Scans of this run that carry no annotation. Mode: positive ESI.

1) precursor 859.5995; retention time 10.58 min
313.2017 14
438.2995 18
496.3258 21
554.3758 15
706.4816 16
802.8873 30
803.2211 39
803.5590 21
857.5579 14
857.6639 100

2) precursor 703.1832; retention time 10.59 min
117.0900 100
175.1332 80
247.8316 69
305.8710 73
365.1348 72
409.2680 64
447.2926 68
496.3291 63
621.4152 81
679.4530 82

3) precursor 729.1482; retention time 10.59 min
685.4338 100
686.4323 67
706.1577 51
706.4866 38
706.8132 31
725.4921 47
725.5818 78
725.8205 24
726.5891 64
727.4773 82

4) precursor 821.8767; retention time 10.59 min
87.0441 37
475.2733 15
802.8922 18
803.2225 18
803.9011 14
806.5351 15
818.5758 27
819.9025 13
820.2344 25
821.8800 100

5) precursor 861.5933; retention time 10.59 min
496.3327 10
802.8867 12
803.5518 17
857.6650 38
858.6672 24
859.2763 22
859.6090 19
859.6815 17
859.9500 30
861.5931 100

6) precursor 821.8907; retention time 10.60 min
87.0435 11
117.0902 11
337.1109 11
802.8947 14
803.2151 22
803.5521 14
819.2527 12
819.8965 27
820.2341 19
821.8864 100

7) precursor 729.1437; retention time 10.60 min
685.4304 100
686.4388 44
706.1577 47
706.4850 58
706.8240 28
725.4875 50
725.6000 44
725.8226 31
726.5941 43
727.4738 40

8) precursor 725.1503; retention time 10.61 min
87.0461 15
685.4281 100
686.4428 59
687.4382 15
706.1469 40
706.4799 65
706.8182 16
723.1617 18
723.5032 21
725.1561 69

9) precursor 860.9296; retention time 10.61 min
795.5467 10
803.2224 12
803.5554 11
803.8967 9
853.5876 9
857.6649 67
858.6741 28
859.0866 8
859.2799 19
860.9315 100

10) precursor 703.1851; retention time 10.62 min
175.1315 70
247.8312 64
365.1362 78
389.2517 73
438.2888 69
447.2911 69
467.3074 72
505.3364 100
563.3744 68
679.4641 82

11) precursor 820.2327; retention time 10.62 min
87.0457 30
101.0966 27
117.0917 29
226.9501 25
803.2214 60
816.0609 34
816.5638 46
816.6592 31
818.5649 39
820.2318 100

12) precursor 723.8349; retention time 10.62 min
87.0422 10
283.2643 17
284.2767 9
337.1050 10
685.4381 100
686.4382 45
706.1582 27
706.4783 13
721.4994 20
723.8394 14

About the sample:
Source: Homo sapiens
Instrument: maXis
Material: feces
Dataset: Danone fermentation study
